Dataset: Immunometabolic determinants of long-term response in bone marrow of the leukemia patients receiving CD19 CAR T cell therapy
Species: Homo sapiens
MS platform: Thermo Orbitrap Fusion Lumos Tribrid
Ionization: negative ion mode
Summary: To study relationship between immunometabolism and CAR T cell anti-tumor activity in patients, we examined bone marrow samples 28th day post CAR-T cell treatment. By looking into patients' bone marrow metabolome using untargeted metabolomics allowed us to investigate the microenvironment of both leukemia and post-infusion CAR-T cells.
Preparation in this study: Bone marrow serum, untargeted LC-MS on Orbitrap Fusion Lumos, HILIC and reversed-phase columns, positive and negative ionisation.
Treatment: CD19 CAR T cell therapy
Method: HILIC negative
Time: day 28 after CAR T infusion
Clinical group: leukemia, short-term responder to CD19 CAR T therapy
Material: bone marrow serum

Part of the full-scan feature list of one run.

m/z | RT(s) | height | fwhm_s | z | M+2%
216.0336 | 96 | 7.5e5 | 5 | - | -
449.3277 | 96 | 6.4e5 | 3 | 1 | -
449.1315 | 96 | 4.2e5 | 15 | 1 | -
228.1605 | 96 | 3.0e5 | 6 | - | -
211.0836 | 96 | 2.4e5 | 10 | - | -
107.0502 | 96 | 2.4e5 | 6 | - | -
477.1626 | 96 | 1.9e5 | 16 | - | -
351.1638 | 96 | 1.8e5 | 17 | - | -
171.0775 | 96 | 1.7e5 | 7 | - | -
265.0633 | 96 | 1.5e5 | 11 | - | -
509.3471 | 96 | 1.3e5 | 6 | - | -
379.1950 | 96 | 1.3e5 | 15 | - | -
307.1301 | 96 | 1.2e5 | 7 | - | -
401.0878 | 96 | 1.2e5 | 11 | - | -
445.1144 | 96 | 1.1e5 | 10 | - | -
449.2911 | 96 | 9.1e4 | 4 | - | -
543.3314 | 96 | 8.5e4 | 5 | - | -
469.2267 | 96 | 7.3e4 | 6 | - | -
135.0451 | 97 | 8.5e5 | 6 | 1 | -
297.2072 | 97 | 4.7e5 | 11 | - | -
225.5713 | 97 | 4.6e5 | 12 | 2 | -
300.0844 | 97 | 2.0e5 | 6 | - | -
274.0245 | 97 | 1.6e5 | 9 | - | -
279.0791 | 97 | 1.3e5 | 16 | - | -
158.0904 | 97 | 1.2e5 | 3 | - | -
506.3572 | 97 | 1.0e5 | 8 | - | -
248.9603 | 97 | 7.6e4 | 3 | - | -
155.0714 | 97 | 4.2e5 | 6 | - | -
307.1916 | 97 | 3.4e5 | 15 | - | -
521.3487 | 97 | 3.2e5 | 7 | - | -
485.7441 | 97 | 3.1e5 | 15 | - | -
341.9662 | 97 | 2.8e5 | 40 | - | -
471.7285 | 97 | 2.4e5 | 9 | - | -
648.3896 | 97 | 2.4e5 | 16 | - | -
267.0906 | 97 | 1.8e5 | 11 | - | -
604.3621 | 97 | 1.4e5 | 23 | - | -
484.7359 | 97 | 1.3e5 | 11 | - | -
483.7285 | 97 | 1.2e5 | 7 | - | -
369.2648 | 97 | 1.1e5 | 17 | - | -
417.3382 | 97 | 1.0e5 | 7 | - | -
